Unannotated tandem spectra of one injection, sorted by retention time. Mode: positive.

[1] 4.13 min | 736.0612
115.035 | 208; 136.076 | 118; 137.073 | 116; 176.876 | 101; 182.085 | 190; 186.038 | 111; 187.086 | 99; 239.121 | 118; 258.163 | 97; 297.209 | 111; 302.210 | 136; 434.762 | 138; 441.244 | 97; 469.121 | 112; 497.236 | 114; 572.250 | 107; 583.782 | 111; 643.883 | 116; 644.010 | 999; 644.161 | 116; 645.019 | 299; 733.403 | 190

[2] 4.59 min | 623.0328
186.874 | 67; 287.948 | 135; 289.946 | 77; 292.939 | 68; 295.895 | 69; 310.014 | 70; 331.953 | 106; 393.974 | 115; 395.985 | 73; 413.983 | 164; 415.973 | 104; 446.067 | 69; 455.987 | 333; 457.991 | 71; 475.993 | 122; 477.989 | 309; 540.006 | 827; 540.084 | 86; 541.008 | 120; 558.019 | 325; 559.017 | 76; 623.036 | 999

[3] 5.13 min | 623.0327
183.991 | 142; 204.975 | 173; 248.990 | 178; 289.943 | 153; 311.000 | 142; 329.956 | 193; 331.955 | 166; 332.947 | 139; 371.975 | 129; 393.974 | 336; 394.986 | 146; 396.951 | 151; 415.971 | 238; 416.952 | 144; 455.983 | 214; 475.995 | 212; 477.988 | 422; 478.994 | 229; 540.006 | 935; 540.077 | 142; 558.018 | 254; 623.033 | 999

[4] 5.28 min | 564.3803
109.032 | 283; 122.068 | 390; 151.035 | 574; 205.083 | 312; 235.086 | 312; 294.198 | 453; 319.156 | 369; 333.087 | 439; 333.163 | 460; 337.104 | 418; 339.107 | 354; 341.057 | 482; 369.196 | 354; 380.929 | 333; 415.212 | 439; 421.898 | 312; 433.193 | 326; 437.103 | 283; 454.970 | 369; 456.931 | 347; 469.190 | 475; 564.382 | 999

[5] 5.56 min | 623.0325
151.006 | 255; 274.969 | 157; 290.930 | 175; 331.954 | 314; 333.949 | 175; 346.346 | 171; 351.963 | 157; 370.932 | 157; 393.970 | 261; 413.974 | 239; 415.971 | 400; 416.959 | 163; 433.983 | 175; 455.989 | 404; 475.998 | 251; 477.992 | 173; 540.009 | 999; 540.099 | 155; 541.021 | 298; 558.017 | 359; 621.421 | 858; 623.032 | 985

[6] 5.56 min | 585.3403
91.056 | 109; 123.118 | 339; 157.105 | 94; 213.125 | 102; 216.123 | 999; 217.130 | 228; 242.139 | 94; 247.133 | 92; 257.170 | 101; 270.968 | 97; 296.969 | 99; 324.220 | 136; 333.290 | 92; 345.015 | 119; 357.236 | 94; 358.996 | 99; 371.221 | 525; 372.219 | 155; 439.312 | 123; 460.025 | 104; 540.334 | 99; 585.341 | 189

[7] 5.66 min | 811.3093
123.043 | 75; 131.829 | 89; 184.075 | 78; 340.195 | 97; 348.869 | 114; 388.086 | 77; 393.895 | 80; 410.164 | 94; 420.095 | 83; 422.273 | 77; 425.137 | 999; 425.208 | 88; 425.248 | 88; 426.141 | 307; 427.139 | 152; 429.753 | 75; 430.660 | 99; 524.592 | 103; 549.923 | 85; 561.327 | 97; 646.417 | 77; 773.387 | 78

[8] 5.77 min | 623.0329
197.142 | 97; 249.156 | 97; 282.282 | 228; 289.944 | 124; 292.924 | 97; 331.959 | 176; 332.949 | 124; 351.964 | 110; 373.964 | 151; 413.979 | 351; 415.976 | 101; 455.993 | 181; 456.978 | 134; 457.979 | 134; 476.001 | 104; 476.274 | 130; 477.988 | 541; 540.005 | 999; 541.009 | 134; 558.016 | 350; 602.021 | 103; 623.034 | 828

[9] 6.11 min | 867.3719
257.770 | 36; 316.331 | 36; 331.174 | 34; 335.070 | 35; 404.303 | 41; 406.665 | 33; 415.163 | 36; 437.194 | 113; 438.204 | 53; 441.899 | 32; 453.169 | 999; 454.171 | 384; 455.169 | 220; 456.161 | 57; 458.308 | 39; 553.148 | 38; 589.892 | 34; 605.559 | 42; 627.026 | 33; 644.019 | 41; 776.126 | 34; 799.081 | 37

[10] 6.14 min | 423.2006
82.979 | 96; 109.103 | 121; 119.086 | 104; 129.147 | 133; 146.016 | 125; 159.069 | 100; 168.025 | 119; 184.137 | 131; 191.099 | 94; 208.126 | 107; 210.124 | 121; 235.022 | 96; 236.130 | 94; 255.258 | 111; 259.121 | 107; 278.948 | 110; 280.192 | 100; 332.086 | 106; 337.250 | 121; 403.225 | 96; 405.315 | 119; 423.201 | 999

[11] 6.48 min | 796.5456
79.908 | 305; 93.074 | 367; 181.118 | 288; 300.139 | 350; 301.175 | 429; 306.287 | 395; 315.039 | 299; 337.275 | 327; 429.221 | 339; 473.193 | 299; 474.206 | 502; 483.275 | 288; 485.260 | 327; 519.301 | 378; 521.750 | 299; 522.253 | 553; 523.377 | 327; 529.045 | 322; 616.705 | 305; 659.599 | 333; 794.349 | 288; 796.546 | 999

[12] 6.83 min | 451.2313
81.071 | 120; 105.075 | 89; 114.105 | 107; 131.009 | 86; 134.069 | 86; 180.057 | 70; 231.072 | 75; 242.285 | 96; 253.176 | 68; 264.128 | 98; 273.162 | 67; 276.216 | 75; 281.097 | 65; 313.279 | 145; 323.189 | 75; 326.269 | 79; 334.202 | 81; 354.300 | 86; 393.229 | 93; 401.826 | 81; 448.447 | 65; 451.233 | 999

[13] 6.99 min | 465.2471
85.104 | 75; 111.080 | 63; 113.001 | 50; 114.941 | 55; 135.127 | 63; 136.076 | 265; 136.838 | 52; 160.029 | 66; 211.137 | 60; 217.009 | 62; 219.175 | 57; 262.811 | 65; 276.934 | 54; 311.096 | 64; 318.230 | 68; 322.319 | 49; 327.298 | 49; 355.075 | 49; 366.405 | 61; 374.990 | 51; 462.309 | 48; 465.249 | 999

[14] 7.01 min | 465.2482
97.100 | 75; 98.992 | 78; 112.107 | 86; 123.122 | 75; 143.095 | 99; 165.055 | 153; 167.080 | 78; 173.032 | 91; 176.860 | 88; 176.995 | 78; 191.113 | 121; 197.045 | 117; 218.126 | 84; 239.167 | 77; 242.068 | 82; 246.137 | 77; 284.182 | 85; 296.292 | 82; 327.291 | 187; 403.229 | 99; 462.325 | 78; 465.247 | 999

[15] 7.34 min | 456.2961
95.087 | 122; 99.046 | 136; 107.966 | 118; 121.110 | 130; 122.066 | 157; 123.080 | 118; 145.045 | 134; 152.991 | 126; 177.116 | 118; 181.128 | 116; 182.083 | 208; 200.132 | 340; 218.023 | 126; 238.148 | 999; 239.146 | 221; 266.135 | 171; 284.148 | 116; 339.289 | 147; 340.177 | 132; 340.208 | 120; 383.288 | 116; 454.287 | 122

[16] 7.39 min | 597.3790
84.016 | 94; 155.009 | 83; 156.082 | 81; 185.946 | 100; 187.157 | 104; 234.980 | 87; 242.288 | 86; 253.144 | 83; 301.147 | 261; 302.153 | 134; 317.207 | 95; 318.211 | 131; 319.225 | 999; 320.228 | 317; 321.257 | 89; 322.245 | 83; 341.160 | 91; 394.148 | 107; 463.228 | 87; 535.295 | 92; 595.310 | 103; 595.379 | 471

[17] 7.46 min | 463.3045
100.991 | 135; 109.103 | 129; 127.046 | 142; 128.052 | 100; 146.071 | 100; 162.954 | 109; 199.097 | 113; 203.112 | 116; 218.078 | 129; 307.119 | 116; 336.145 | 96; 337.161 | 266; 342.215 | 131; 368.203 | 122; 377.199 | 102; 391.213 | 107; 405.227 | 102; 406.268 | 107; 412.329 | 120; 420.816 | 109; 446.336 | 120; 463.303 | 999

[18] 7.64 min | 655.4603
99.085 | 189; 135.072 | 176; 164.926 | 142; 195.152 | 142; 198.157 | 135; 221.142 | 151; 262.099 | 133; 265.094 | 135; 277.082 | 142; 299.159 | 144; 323.261 | 248; 337.185 | 555; 339.175 | 138; 352.204 | 135; 353.189 | 198; 354.263 | 138; 355.197 | 999; 374.196 | 131; 421.188 | 133; 511.423 | 156; 653.357 | 237; 655.455 | 160

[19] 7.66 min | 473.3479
95.086 | 133; 121.104 | 118; 135.081 | 133; 149.090 | 115; 151.087 | 161; 154.117 | 133; 169.088 | 128; 177.088 | 122; 200.135 | 174; 234.155 | 118; 238.246 | 131; 264.270 | 118; 324.255 | 124; 337.181 | 109; 353.153 | 102; 357.229 | 111; 413.339 | 141; 425.282 | 115; 431.218 | 124; 452.303 | 133; 470.324 | 128; 473.345 | 999

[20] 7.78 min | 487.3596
109.028 | 63; 109.103 | 107; 118.895 | 79; 124.081 | 76; 140.058 | 66; 147.116 | 79; 201.125 | 72; 229.063 | 74; 242.282 | 71; 254.249 | 70; 273.090 | 74; 285.191 | 68; 291.133 | 72; 317.322 | 71; 321.240 | 83; 330.986 | 78; 337.228 | 95; 343.227 | 138; 371.326 | 70; 436.363 | 74; 450.267 | 68; 487.360 | 999

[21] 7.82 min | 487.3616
112.971 | 102; 143.093 | 85; 189.142 | 124; 190.989 | 91; 193.088 | 129; 193.846 | 81; 214.128 | 144; 215.115 | 81; 230.830 | 108; 235.126 | 86; 251.013 | 93; 273.990 | 83; 308.214 | 102; 312.033 | 85; 342.141 | 80; 347.145 | 86; 350.237 | 88; 375.270 | 95; 430.186 | 120; 437.477 | 97; 453.393 | 108; 487.361 | 999

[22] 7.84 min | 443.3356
73.897 | 62; 93.072 | 65; 97.065 | 83; 102.089 | 87; 107.081 | 72; 120.081 | 97; 135.115 | 64; 136.933 | 67; 159.127 | 67; 173.008 | 64; 182.124 | 67; 208.137 | 62; 209.131 | 61; 279.153 | 74; 283.266 | 114; 284.271 | 65; 305.230 | 61; 328.956 | 66; 340.184 | 61; 340.316 | 75; 441.411 | 62; 443.333 | 999

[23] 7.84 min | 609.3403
85.104 | 149; 104.105 | 117; 109.113 | 111; 172.100 | 111; 184.082 | 163; 185.115 | 113; 200.115 | 161; 207.108 | 214; 274.181 | 119; 283.278 | 143; 290.218 | 119; 299.245 | 135; 300.288 | 113; 311.256 | 343; 311.303 | 111; 321.239 | 327; 342.215 | 121; 461.262 | 123; 462.277 | 115; 470.399 | 107; 492.186 | 107; 609.339 | 999

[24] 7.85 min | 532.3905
86.097 | 492; 87.048 | 463; 99.043 | 544; 108.083 | 977; 115.075 | 683; 117.092 | 793; 137.112 | 477; 140.070 | 433; 175.131 | 742; 231.086 | 441; 233.173 | 610; 263.188 | 404; 264.211 | 455; 267.196 | 977; 290.208 | 992; 291.211 | 448; 318.162 | 507; 321.243 | 470; 343.223 | 712; 356.263 | 426; 474.059 | 426; 532.393 | 999

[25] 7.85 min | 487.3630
124.046 | 141; 130.954 | 129; 189.090 | 110; 190.119 | 87; 227.148 | 116; 237.117 | 135; 242.285 | 87; 243.245 | 104; 264.276 | 139; 265.146 | 116; 286.085 | 102; 299.169 | 104; 321.243 | 104; 323.099 | 91; 340.015 | 114; 345.262 | 102; 348.316 | 141; 371.299 | 137; 388.321 | 87; 395.176 | 87; 485.445 | 108; 487.358 | 999

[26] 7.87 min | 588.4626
97.065 | 122; 123.124 | 93; 129.102 | 95; 141.091 | 98; 145.053 | 103; 155.009 | 103; 163.075 | 92; 177.130 | 158; 184.075 | 90; 191.074 | 98; 260.152 | 112; 290.205 | 90; 293.186 | 103; 299.155 | 96; 321.240 | 999; 322.249 | 253; 329.194 | 103; 337.261 | 104; 372.246 | 93; 376.249 | 96; 509.621 | 120; 586.448 | 98

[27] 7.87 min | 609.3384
135.004 | 122; 150.135 | 129; 175.069 | 133; 177.100 | 122; 184.077 | 180; 196.069 | 131; 257.192 | 122; 258.114 | 113; 307.223 | 107; 310.237 | 133; 310.272 | 107; 311.257 | 182; 313.210 | 120; 321.246 | 206; 343.216 | 115; 349.281 | 144; 386.333 | 131; 409.802 | 120; 467.378 | 122; 551.396 | 151; 577.903 | 113; 609.340 | 999

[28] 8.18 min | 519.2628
181.083 | 40; 183.135 | 44; 202.111 | 50; 206.167 | 41; 251.048 | 151; 251.133 | 46; 252.049 | 41; 260.150 | 45; 264.205 | 38; 286.186 | 101; 287.190 | 45; 307.113 | 68; 308.113 | 78; 346.213 | 50; 360.347 | 44; 363.173 | 171; 365.184 | 51; 399.311 | 40; 421.245 | 46; 436.983 | 41; 447.349 | 41; 519.264 | 999

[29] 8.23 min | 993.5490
139.074 | 88; 184.070 | 88; 236.191 | 90; 343.172 | 94; 363.171 | 111; 419.256 | 133; 497.302 | 94; 498.362 | 113; 515.467 | 113; 516.262 | 106; 519.262 | 999; 520.268 | 690; 521.267 | 167; 523.349 | 100; 526.607 | 96; 577.230 | 113; 624.292 | 102; 700.632 | 92; 711.714 | 100; 725.992 | 100; 935.567 | 127; 990.563 | 115

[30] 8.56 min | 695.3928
104.107 | 100; 153.129 | 108; 189.011 | 109; 223.225 | 105; 224.132 | 103; 239.231 | 97; 265.269 | 167; 292.301 | 98; 337.178 | 132; 377.276 | 106; 413.271 | 162; 413.314 | 97; 414.283 | 100; 523.467 | 148; 524.474 | 143; 525.480 | 95; 551.510 | 140; 552.513 | 180; 641.386 | 111; 693.393 | 170; 693.490 | 122; 695.392 | 999

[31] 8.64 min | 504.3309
119.084 | 123; 164.139 | 119; 167.073 | 139; 169.086 | 119; 179.073 | 191; 182.155 | 121; 197.083 | 592; 198.081 | 175; 207.133 | 143; 208.140 | 195; 216.131 | 124; 236.131 | 487; 253.142 | 195; 254.145 | 117; 332.192 | 175; 342.307 | 132; 365.307 | 123; 392.206 | 548; 392.281 | 128; 393.213 | 318; 444.314 | 175; 504.333 | 999

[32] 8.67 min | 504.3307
120.082 | 125; 135.081 | 221; 169.090 | 130; 181.125 | 497; 195.894 | 162; 197.082 | 283; 199.095 | 134; 208.137 | 166; 214.084 | 132; 217.129 | 123; 226.151 | 125; 236.131 | 219; 249.112 | 164; 254.156 | 147; 276.114 | 174; 295.143 | 134; 334.180 | 125; 392.205 | 359; 393.211 | 213; 445.303 | 172; 502.320 | 164; 504.333 | 999

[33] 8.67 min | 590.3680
80.972 | 124; 188.187 | 113; 205.091 | 177; 207.140 | 210; 216.103 | 159; 223.099 | 337; 232.130 | 121; 234.147 | 247; 262.146 | 151; 280.154 | 357; 281.160 | 177; 310.309 | 154; 335.152 | 120; 358.229 | 116; 361.286 | 195; 418.222 | 254; 478.242 | 133; 530.346 | 450; 530.409 | 126; 531.348 | 275; 533.309 | 138; 590.363 | 999

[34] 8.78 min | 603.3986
171.110 | 97; 184.086 | 114; 189.076 | 98; 239.093 | 132; 261.234 | 115; 269.159 | 164; 334.140 | 101; 353.203 | 138; 361.216 | 158; 362.204 | 140; 389.200 | 203; 390.209 | 123; 397.372 | 118; 403.265 | 101; 409.265 | 293; 431.252 | 126; 490.296 | 98; 491.273 | 160; 492.280 | 123; 521.393 | 163; 543.381 | 193; 603.395 | 999

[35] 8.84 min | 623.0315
106.051 | 145; 179.141 | 133; 199.224 | 135; 264.269 | 554; 289.940 | 135; 333.947 | 143; 358.371 | 160; 393.972 | 208; 415.978 | 139; 450.229 | 137; 451.240 | 184; 455.989 | 184; 475.996 | 203; 477.990 | 289; 539.540 | 139; 540.011 | 999; 558.018 | 297; 562.369 | 205; 563.358 | 231; 604.592 | 218; 620.409 | 233; 623.032 | 862

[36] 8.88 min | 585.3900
87.048 | 149; 95.089 | 185; 107.086 | 147; 207.143 | 207; 219.157 | 160; 234.150 | 202; 242.124 | 151; 262.146 | 245; 264.269 | 287; 265.281 | 154; 281.139 | 305; 282.146 | 196; 283.269 | 276; 310.304 | 145; 317.184 | 178; 397.364 | 434; 421.257 | 999; 421.314 | 147; 441.310 | 147; 468.329 | 185; 520.530 | 149; 585.387 | 400

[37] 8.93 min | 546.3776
91.056 | 60; 178.838 | 67; 188.140 | 59; 195.068 | 68; 195.105 | 85; 207.066 | 80; 219.171 | 98; 225.076 | 198; 226.085 | 90; 249.196 | 60; 276.168 | 79; 304.120 | 72; 322.127 | 83; 377.203 | 74; 378.227 | 68; 434.253 | 350; 435.260 | 149; 436.265 | 62; 437.214 | 95; 489.321 | 116; 544.397 | 86; 546.376 | 999

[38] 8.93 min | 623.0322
132.099 | 121; 168.006 | 106; 263.137 | 108; 264.270 | 551; 265.276 | 174; 282.279 | 123; 287.942 | 96; 289.944 | 155; 309.954 | 104; 323.164 | 113; 331.956 | 111; 393.972 | 138; 413.977 | 95; 421.259 | 137; 455.987 | 153; 475.985 | 306; 477.990 | 297; 540.009 | 999; 541.010 | 177; 558.017 | 272; 621.358 | 115; 623.037 | 984

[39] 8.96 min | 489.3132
51.016 | 81; 93.070 | 101; 150.089 | 108; 173.134 | 117; 181.064 | 123; 193.072 | 103; 211.093 | 116; 234.149 | 85; 259.192 | 87; 289.102 | 85; 312.156 | 103; 313.277 | 82; 357.014 | 116; 361.146 | 82; 399.346 | 81; 413.868 | 81; 419.867 | 84; 429.296 | 79; 450.300 | 90; 471.233 | 84; 486.444 | 97; 489.313 | 999

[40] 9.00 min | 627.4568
161.132 | 145; 233.123 | 119; 234.150 | 195; 244.136 | 157; 260.130 | 145; 262.144 | 256; 263.130 | 142; 263.149 | 145; 264.268 | 125; 269.101 | 167; 280.154 | 272; 305.981 | 114; 306.130 | 142; 308.150 | 999; 309.156 | 429; 421.262 | 375; 458.252 | 251; 463.293 | 254; 499.274 | 122; 518.282 | 132; 572.403 | 188; 625.378 | 231

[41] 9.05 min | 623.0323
184.078 | 192; 262.145 | 116; 264.270 | 562; 265.274 | 265; 282.281 | 108; 289.941 | 130; 306.127 | 130; 331.952 | 178; 351.964 | 123; 395.969 | 121; 413.966 | 119; 421.255 | 168; 475.991 | 185; 477.992 | 423; 540.004 | 831; 541.004 | 282; 558.016 | 418; 559.016 | 147; 602.024 | 112; 621.367 | 107; 621.523 | 128; 623.031 | 999

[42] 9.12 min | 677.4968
99.085 | 159; 108.085 | 322; 109.105 | 157; 115.078 | 153; 117.091 | 382; 137.105 | 161; 163.846 | 155; 175.138 | 251; 204.094 | 196; 204.156 | 268; 505.341 | 211; 535.429 | 163; 535.488 | 169; 537.524 | 201; 551.338 | 169; 607.338 | 182; 607.391 | 399; 663.456 | 999; 664.453 | 587; 674.594 | 159; 675.440 | 201; 677.489 | 165

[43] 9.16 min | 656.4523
96.045 | 137; 187.105 | 148; 205.100 | 199; 205.126 | 190; 219.101 | 175; 219.176 | 999; 219.204 | 140; 264.267 | 195; 267.128 | 157; 305.147 | 142; 306.137 | 162; 333.164 | 164; 447.296 | 148; 527.298 | 177; 528.317 | 151; 572.402 | 190; 583.364 | 428; 583.428 | 168; 639.427 | 819; 640.434 | 485; 641.444 | 288; 654.376 | 162

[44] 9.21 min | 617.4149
197.860 | 228; 207.997 | 239; 223.142 | 398; 237.081 | 373; 239.090 | 398; 257.109 | 235; 264.272 | 335; 269.152 | 750; 270.160 | 232; 294.134 | 335; 311.164 | 425; 334.132 | 245; 391.976 | 256; 423.287 | 460; 445.271 | 439; 446.257 | 228; 504.898 | 239; 507.274 | 242; 557.394 | 999; 558.395 | 608; 615.339 | 232; 617.415 | 767

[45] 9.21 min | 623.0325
141.128 | 181; 262.135 | 184; 264.268 | 446; 279.136 | 267; 283.264 | 192; 293.291 | 232; 298.173 | 235; 308.157 | 192; 311.315 | 391; 322.167 | 257; 342.178 | 232; 395.973 | 186; 449.208 | 200; 452.302 | 343; 521.390 | 181; 569.334 | 194; 586.587 | 224; 605.612 | 397; 620.409 | 200; 621.371 | 308; 621.418 | 281; 623.033 | 999

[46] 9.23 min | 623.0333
109.103 | 199; 192.139 | 194; 264.270 | 999; 265.280 | 256; 313.170 | 178; 321.158 | 167; 323.165 | 178; 340.183 | 242; 363.182 | 170; 363.261 | 237; 391.260 | 277; 452.295 | 347; 521.400 | 207; 552.355 | 224; 565.315 | 205; 586.607 | 285; 604.603 | 283; 605.608 | 213; 620.369 | 210; 620.496 | 178; 621.359 | 186; 623.029 | 981

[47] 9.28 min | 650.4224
109.101 | 173; 111.053 | 191; 200.095 | 163; 243.105 | 166; 243.167 | 181; 252.268 | 248; 264.271 | 999; 265.273 | 251; 266.285 | 179; 282.283 | 404; 283.283 | 217; 284.150 | 352; 326.160 | 280; 396.288 | 179; 456.293 | 264; 478.271 | 238; 508.412 | 230; 568.420 | 430; 569.424 | 277; 590.407 | 598; 591.402 | 303; 650.424 | 650

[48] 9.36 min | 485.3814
95.083 | 102; 98.100 | 102; 109.099 | 232; 129.066 | 130; 149.058 | 112; 179.074 | 100; 179.109 | 116; 180.078 | 110; 181.086 | 94; 223.118 | 142; 226.145 | 130; 227.028 | 151; 236.142 | 122; 256.263 | 116; 369.341 | 118; 384.289 | 112; 419.252 | 104; 441.298 | 128; 442.363 | 106; 482.340 | 124; 483.362 | 102; 485.384 | 999

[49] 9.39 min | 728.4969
117.091 | 78; 166.090 | 48; 175.132 | 67; 184.074 | 999; 186.126 | 77; 233.174 | 49; 244.165 | 80; 291.218 | 78; 311.116 | 68; 337.275 | 75; 447.291 | 80; 473.449 | 49; 563.371 | 58; 589.568 | 67; 591.531 | 90; 649.474 | 52; 685.439 | 157; 686.437 | 108; 725.514 | 56; 726.509 | 77; 726.552 | 59; 728.487 | 177

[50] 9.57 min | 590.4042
118.090 | 139; 136.125 | 128; 148.111 | 148; 177.093 | 152; 177.124 | 133; 193.121 | 139; 239.108 | 135; 265.182 | 215; 284.812 | 135; 336.221 | 144; 349.297 | 131; 366.156 | 181; 367.361 | 146; 477.324 | 133; 478.275 | 585; 479.271 | 141; 480.271 | 161; 488.225 | 178; 528.323 | 139; 551.322 | 135; 587.560 | 200; 590.402 | 999

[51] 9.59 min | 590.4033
81.071 | 118; 89.060 | 122; 113.992 | 115; 117.097 | 120; 175.075 | 111; 177.088 | 285; 196.172 | 107; 210.153 | 131; 221.114 | 104; 239.137 | 116; 260.127 | 109; 303.978 | 124; 309.328 | 184; 310.317 | 124; 325.318 | 115; 381.209 | 106; 391.288 | 127; 414.503 | 125; 443.229 | 122; 478.274 | 159; 532.360 | 111; 590.399 | 999

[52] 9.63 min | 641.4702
207.138 | 109; 217.143 | 107; 223.097 | 123; 234.117 | 81; 234.151 | 387; 245.115 | 78; 260.134 | 225; 262.146 | 260; 264.270 | 93; 266.277 | 84; 278.140 | 474; 279.143 | 107; 280.156 | 999; 281.159 | 228; 296.151 | 148; 340.184 | 92; 477.321 | 329; 478.330 | 89; 532.287 | 98; 584.392 | 187; 639.433 | 118; 639.493 | 455

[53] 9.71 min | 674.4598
118.084 | 143; 140.080 | 126; 179.141 | 133; 191.066 | 143; 192.931 | 130; 207.103 | 139; 239.093 | 148; 279.085 | 235; 280.301 | 124; 285.212 | 126; 295.119 | 122; 351.160 | 122; 356.219 | 119; 378.273 | 128; 473.419 | 135; 535.461 | 130; 562.339 | 204; 570.440 | 124; 671.471 | 246; 671.545 | 184; 672.447 | 491; 674.461 | 999

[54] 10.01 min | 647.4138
211.092 | 153; 235.134 | 185; 246.193 | 143; 252.287 | 155; 253.267 | 197; 263.127 | 149; 264.268 | 999; 274.109 | 141; 281.141 | 197; 282.139 | 164; 282.279 | 309; 312.340 | 132; 313.328 | 151; 426.209 | 294; 475.275 | 216; 476.280 | 157; 482.272 | 216; 538.337 | 432; 587.399 | 185; 588.395 | 199; 645.491 | 877; 647.412 | 695

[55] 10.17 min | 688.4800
205.088 | 84; 223.100 | 76; 233.086 | 160; 234.151 | 78; 235.097 | 46; 242.282 | 60; 251.099 | 107; 269.107 | 101; 280.148 | 48; 308.152 | 73; 309.153 | 78; 310.161 | 48; 325.168 | 50; 549.495 | 96; 576.355 | 123; 577.347 | 68; 610.466 | 48; 628.458 | 58; 631.425 | 60; 632.450 | 58; 686.458 | 210; 688.477 | 999

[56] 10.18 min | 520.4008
107.046 | 47; 149.097 | 94; 163.114 | 62; 188.116 | 51; 190.124 | 123; 191.109 | 286; 192.110 | 79; 208.137 | 101; 209.121 | 86; 232.136 | 74; 250.145 | 999; 251.149 | 191; 278.139 | 436; 279.141 | 47; 295.118 | 53; 296.152 | 277; 297.153 | 69; 362.273 | 66; 408.274 | 179; 409.277 | 67; 517.328 | 70; 520.399 | 318

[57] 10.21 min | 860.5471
87.046 | 59; 101.073 | 63; 121.110 | 65; 146.983 | 99; 283.019 | 69; 283.999 | 67; 360.187 | 106; 361.177 | 67; 376.187 | 63; 378.191 | 149; 399.251 | 67; 415.179 | 67; 445.269 | 63; 631.419 | 66; 753.521 | 54; 782.531 | 67; 800.537 | 162; 800.681 | 60; 801.524 | 91; 857.592 | 55; 858.522 | 106; 860.547 | 999

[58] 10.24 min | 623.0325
183.100 | 94; 252.275 | 99; 264.269 | 645; 265.274 | 196; 270.255 | 97; 281.287 | 99; 282.281 | 204; 340.369 | 154; 369.348 | 157; 477.982 | 119; 494.292 | 101; 540.985 | 97; 577.439 | 139; 586.597 | 189; 597.020 | 104; 602.585 | 122; 604.601 | 268; 619.365 | 122; 620.379 | 149; 620.457 | 305; 621.446 | 161; 623.032 | 999

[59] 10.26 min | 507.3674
150.135 | 91; 233.106 | 99; 235.101 | 97; 260.092 | 102; 262.260 | 91; 268.259 | 86; 299.193 | 89; 300.232 | 87; 302.306 | 112; 376.318 | 89; 393.229 | 126; 395.240 | 416; 396.317 | 106; 425.379 | 89; 497.058 | 94; 504.283 | 149; 504.397 | 94; 504.723 | 102; 505.294 | 86; 505.353 | 109; 505.447 | 96; 507.367 | 999

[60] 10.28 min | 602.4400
105.075 | 53; 133.066 | 74; 162.062 | 54; 179.076 | 150; 207.066 | 172; 225.080 | 300; 227.095 | 82; 322.172 | 54; 363.153 | 55; 376.171 | 160; 378.183 | 76; 379.185 | 66; 381.154 | 62; 421.260 | 58; 488.305 | 151; 489.308 | 89; 490.316 | 411; 491.316 | 103; 493.278 | 137; 545.377 | 168; 600.427 | 280; 602.439 | 999

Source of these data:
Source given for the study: Homo sapiens
Instrument: maXis
Preparation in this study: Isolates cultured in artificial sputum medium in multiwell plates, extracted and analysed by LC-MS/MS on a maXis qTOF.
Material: culture
Medium: artificial sputum medium
Title: CF Strains ASM Media
Accession: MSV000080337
